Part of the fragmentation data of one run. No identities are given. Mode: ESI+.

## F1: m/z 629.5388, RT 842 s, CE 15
    81.0706   23
    91.0544   103
    95.0853   51
    96.0882   32
    105.0687   64
    106.0723   20
    107.0848   21
    109.1011   25
    119.0858   58
    131.0852   46
    132.0887   19
    133.1010   42
    135.1163   19
    143.0854   33
    146.1068   18
    147.1143   27
    157.0987   30
    172.1208   22
    186.1358   26
    203.1775   32
    269.2223   24
    270.2298   34
    341.3028   449
    342.3062   451
    343.3118   98
    396.3149   53
    437.3143   51
    629.5388   999

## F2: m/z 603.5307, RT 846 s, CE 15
    67.0519   23
    81.0692   13
    91.0538   16
    95.0854   35
    96.0893   12
    97.1014   14
    123.1196   14
    135.1194   18
    149.1319   12
    155.0110   17
    161.1331   19
    171.1007   14
    185.1314   33
    192.0404   19
    206.1940   15
    259.2375   17
    264.0597   25
    264.2671   18
    265.2558   23
    265.2676   19
    269.2250   18
    281.8340   15
    287.2329   14
    315.1723   12
    319.2629   16
    323.0807   13
    341.0943   30
    603.5298   999

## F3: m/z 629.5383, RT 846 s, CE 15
    81.0692   27
    91.0544   58
    93.0705   25
    95.0845   42
    105.0701   36
    117.0688   20
    119.0847   75
    120.0862   19
    131.0840   26
    133.0992   27
    143.0855   24
    147.1183   17
    148.1195   17
    157.1010   29
    171.1158   26
    175.1481   22
    176.1491   20
    203.1790   41
    204.1805   37
    269.2262   29
    270.2275   27
    341.3039   403
    342.3070   448
    343.3099   95
    395.3110   20
    396.3215   20
    437.3148   16
    629.5381   999

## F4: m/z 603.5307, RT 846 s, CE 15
    81.0697   54
    91.0542   21
    95.0854   63
    106.0738   11
    107.0864   50
    119.0857   11
    121.1002   20
    133.1005   18
    155.0107   15
    166.0846   16
    192.0436   13
    245.2242   12
    264.0611   72
    264.2710   11
    269.2226   15
    287.2338   11
    287.2401   16
    293.8194   9
    319.2551   17
    322.0851   9
    327.1606   9
    341.0933   34
    341.2626   15
    399.1587   11
    534.9879   15
    536.7314   15
    568.1001   9
    603.5299   999

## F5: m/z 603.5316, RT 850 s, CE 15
    67.0541   16
    80.0597   13
    81.0695   26
    93.0690   14
    95.0851   39
    96.0910   11
    105.0687   11
    107.0860   17
    109.1006   18
    121.1009   15
    145.1006   20
    151.1098   12
    155.0110   15
    192.0410   12
    245.2223   23
    249.1072   17
    263.2356   15
    264.0584   31
    264.0647   20
    265.2726   14
    269.2253   12
    282.2766   20
    287.2375   20
    288.2388   17
    341.0884   17
    547.7109   13
    587.8769   13
    603.5325   999

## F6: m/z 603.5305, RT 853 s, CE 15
    91.0553   10
    93.0691   22
    95.0851   24
    107.0859   13
    119.0873   15
    121.1001   19
    122.1057   12
    123.1129   10
    135.1159   23
    148.1180   9
    161.0971   9
    161.1331   13
    166.0873   14
    173.1340   17
    192.0402   10
    215.1077   15
    217.1631   26
    246.2374   14
    262.2477   14
    263.2354   22
    264.0631   38
    264.2392   23
    265.2541   11
    269.2239   17
    351.2184   10
    399.1321   10
    590.3591   11
    603.5319   999

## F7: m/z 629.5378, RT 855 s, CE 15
    79.0530   18
    91.0552   107
    93.0701   36
    94.0741   17
    95.0846   24
    96.0877   18
    105.0682   25
    109.1003   36
    117.0703   32
    118.0704   20
    119.0854   80
    121.1033   16
    129.0704   35
    131.0864   41
    133.1026   32
    145.1002   27
    157.1005   18
    171.1161   23
    187.1463   19
    203.1789   30
    270.2290   53
    341.3053   344
    342.3073   565
    343.3113   108
    344.2604   23
    396.3132   38
    397.3221   19
    629.5387   999

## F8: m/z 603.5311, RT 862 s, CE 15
    67.0537   22
    81.0695   36
    93.0722   11
    95.0834   10
    97.0645   13
    109.0995   15
    110.1064   10
    112.0752   11
    114.0373   11
    119.0842   26
    121.1014   24
    123.1151   11
    137.1323   24
    147.1076   31
    149.1311   27
    167.1421   10
    175.1455   14
    192.0393   19
    210.0517   13
    263.2371   13
    264.0619   33
    264.2651   14
    264.2702   16
    287.2317   13
    341.0915   44
    518.6621   11
    538.1726   11
    603.5303   999

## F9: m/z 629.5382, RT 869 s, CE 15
    81.0696   50
    91.0538   58
    92.0571   33
    105.0691   71
    107.0522   22
    109.1016   24
    117.0704   61
    119.0861   52
    128.0617   26
    129.0678   25
    131.0842   32
    133.1012   53
    134.1048   23
    146.1067   23
    161.1305   22
    187.1490   32
    203.1788   75
    204.1849   34
    264.2608   26
    269.2242   36
    270.2294   25
    341.3028   525
    342.3081   508
    343.3078   149
    344.3161   31
    483.8002   21
    490.3959   21
    629.5383   999

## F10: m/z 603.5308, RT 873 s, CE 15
    69.0703   36
    87.9299   40
    109.1011   50
    110.0986   61
    119.0851   65
    149.1319   47
    163.9264   40
    175.1510   30
    203.1077   30
    218.8268   31
    229.1410   36
    245.2288   58
    265.2509   45
    276.9264   44
    287.2406   39
    297.2105   38
    320.1247   39
    353.9518   50
    377.0221   34
    441.2349   33
    455.3296   32
    465.2166   35
    483.4514   43
    531.3819   57
    545.5317   36
    563.2101   39
    574.2913   39
    603.5343   999

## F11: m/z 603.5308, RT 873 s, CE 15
    69.0709   69
    84.0469   30
    135.1140   31
    137.1339   61
    139.0792   30
    155.0139   28
    165.1276   40
    169.0820   30
    176.1479   37
    231.0971   44
    247.2425   35
    259.2430   32
    263.2312   34
    263.2375   120
    270.1121   32
    271.2337   50
    311.2157   72
    317.0663   30
    317.9648   39
    342.3073   30
    357.1643   40
    361.2688   36
    378.2056   48
    420.1805   29
    499.3665   36
    551.9545   70
    584.4716   41
    603.5303   999

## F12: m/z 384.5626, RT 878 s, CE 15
    69.0358   39
    72.0434   90
    98.9847   39
    99.0553   83
    112.0749   115
    119.0361   73
    133.0846   28
    136.0615   999
    137.0572   44
    139.1298   138
    166.0841   46
    176.9957   90
    184.0720   41
    232.0799   32
    238.2198   35
    261.1220   29
    261.1290   34
    263.1180   41
    265.1437   103
    266.2061   30
    310.3101   67
    312.0414   55
    312.2884   39
    313.0535   32
    330.0601   138
    358.1472   69
    364.8833   32
    369.1081   39

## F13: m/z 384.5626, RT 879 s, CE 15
    56.0127   31
    88.0221   42
    97.0267   59
    99.0573   62
    109.0500   35
    117.0550   29
    119.0355   176
    124.0726   65
    124.0771   30
    130.0827   50
    131.0878   81
    132.0463   73
    133.0603   33
    136.0616   999
    137.0648   44
    142.0889   64
    147.0991   79
    149.0931   64
    159.0370   39
    192.0403   149
    198.1436   57
    261.1202   29
    269.1485   50
    312.0496   112
    323.1463   42
    356.1646   57

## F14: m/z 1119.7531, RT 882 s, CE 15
    59.0714   384
    63.9855   452
    66.0830   396
    128.0986   394
    139.9651   471
    278.8905   418
    902.8574   357
    910.9825   857
    927.9589   402
    935.7509   452
    945.2223   772
    966.7239   563
    1011.9711   581
    1021.7498   373
    1028.6128   381
    1033.8162   436
    1043.4200   598
    1053.6270   658
    1053.8912   420
    1061.3917   407
    1076.7188   665
    1093.8447   604
    1094.8512   999
    1102.6019   649
    1105.1058   390
    1108.9841   516
    1110.5084   357
    1111.0452   727

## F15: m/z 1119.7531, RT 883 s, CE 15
    293.2344   552
    644.0935   317
    737.9346   713
    859.9186   360
    890.5409   427
    907.7310   683
    972.4948   355
    1018.3242   409
    1024.9694   465
    1028.1086   340
    1029.3401   866
    1046.0620   999
    1049.1973   396
    1056.3020   363
    1068.2216   925
    1083.8317   388
    1088.2863   416
    1096.7638   659
    1100.8231   542
    1101.6757   424
    1102.5576   989
    1105.2373   529
    1108.4720   595
    1111.1584   330
    1113.5071   312
    1114.6891   360
    1117.2789   373
    1119.7697   800

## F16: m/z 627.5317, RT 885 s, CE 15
    68.9777   73
    135.8680   260
    179.1650   441
    213.1673   76
    220.0030   374
    241.8446   144
    243.8631   107
    252.1070   74
    260.2081   93
    302.3129   78
    318.9760   102
    341.2973   142
    341.3042   221
    342.3032   85
    344.3136   109
    381.7866   140
    393.7999   156
    398.8719   194
    412.0057   98
    432.0583   205
    444.3921   169
    471.0472   105
    483.5569   131
    494.0472   258
    510.4601   263
    514.1017   154
    595.3448   142
    627.5305   999

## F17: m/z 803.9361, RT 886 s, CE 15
    229.7799   999
    237.2191   712
    261.0902   712
    273.1667   246
    303.0948   184
    314.9584   323
    389.1558   184
    394.4580   553
    479.9270   279
    483.9601   221
    504.0715   377
    519.7626   233
    568.1118   197
    591.3185   192
    593.8044   201
    607.5895   233
    608.1122   311
    635.3499   201
    656.8495   233
    677.6694   225
    719.8248   209
    737.2059   184
    759.1606   237
    765.0032   299
    775.8676   205
    780.9612   495
    787.3840   524
    789.9162   213

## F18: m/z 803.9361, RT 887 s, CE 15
    70.0668   470
    110.0721   311
    120.0822   271
    150.0670   337
    203.1396   271
    217.1320   430
    363.7904   509
    396.2615   377
    445.7395   331
    510.2429   311
    569.2532   278
    576.9865   324
    649.8403   443
    672.2385   503
    676.2870   370
    700.4442   311
    703.3721   284
    726.4020   470
    731.0936   774
    732.2211   324
    782.8777   999
    785.7413   377
    786.1186   509
    788.0405   271
    791.1846   668
    796.4741   271
    798.2051   364
    801.9733   344

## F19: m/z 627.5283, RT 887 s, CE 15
    50.9709   539
    64.0326   999
    66.0282   955
    66.0703   516
    71.0958   449
    75.9523   859
    89.0900   456
    90.1066   769
    103.1057   632
    118.9245   839
    119.1487   501
    127.8649   546
    128.9758   513
    156.0146   475
    161.9862   449
    165.8442   521
    170.1304   469
    177.0456   443
    231.1223   819
    279.2305   451
    306.0498   888
    306.1700   527
    316.6824   440
    402.8441   807
    466.6738   454
    502.9951   519
    554.3762   472
    627.5323   577

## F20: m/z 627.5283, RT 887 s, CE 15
    69.0729   117
    87.9453   141
    88.0929   107
    91.0532   102
    144.9261   209
    167.0605   906
    203.1888   270
    220.8449   411
    272.8091   341
    285.7787   178
    287.0609   244
    290.7422   158
    328.0450   170
    341.2999   511
    341.3100   156
    342.3079   197
    410.2172   112
    422.7658   192
    513.2487   161
    526.7730   153
    550.4010   107
    551.0562   136
    567.9844   197
    590.2266   175
    590.3645   102
    623.1832   158
    624.4922   214
    627.5298   999

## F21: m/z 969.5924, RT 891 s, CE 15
    130.0478   368
    130.0893   412
    233.1682   491
    288.1028   377
    386.0498   412
    424.2480   298
    484.1988   482
    526.7490   552
    576.0837   342
    609.7670   552
    630.3661   298
    631.8506   762
    675.3245   622
    681.2301   359
    683.3785   342
    693.7886   639
    723.2883   394
    752.8626   333
    762.4119   447
    782.4056   342
    800.5284   307
    807.3934   315
    811.8568   447
    823.7411   999
    869.7601   298
    906.4446   403
    915.9420   350
    938.4935   526

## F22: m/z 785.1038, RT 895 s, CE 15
    52.8988   448
    115.0116   662
    118.8530   382
    147.1773   379
    151.9429   457
    160.9333   842
    185.7891   674
    218.0724   599
    247.2968   373
    286.0518   397
    296.2301   442
    328.0339   370
    340.0544   388
    363.3234   518
    450.1458   382
    512.2688   367
    551.4714   364
    554.8333   412
    559.2643   999
    589.3841   430
    610.3776   593
    629.3721   406
    660.0432   505
    685.7753   346
    698.9843   457
    721.1964   370
    723.3884   346
    748.6286   749

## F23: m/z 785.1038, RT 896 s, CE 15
    83.0623   219
    119.9731   189
    191.7701   352
    201.1209   214
    312.0451   214
    347.1042   224
    370.8326   999
    374.0968   504
    391.2377   189
    435.2255   214
    451.2617   194
    468.0720   184
    486.7166   240
    514.2791   296
    563.6405   566
    583.2927   566
    612.8425   199
    657.8917   290
    690.1263   199
    707.9604   382
    713.0853   734
    731.7040   816
    740.0911   377
    752.2498   209
    754.5966   255
    757.1382   270
    764.2452   459
    776.5421   367

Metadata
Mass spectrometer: Waters SYNAPT G2-S
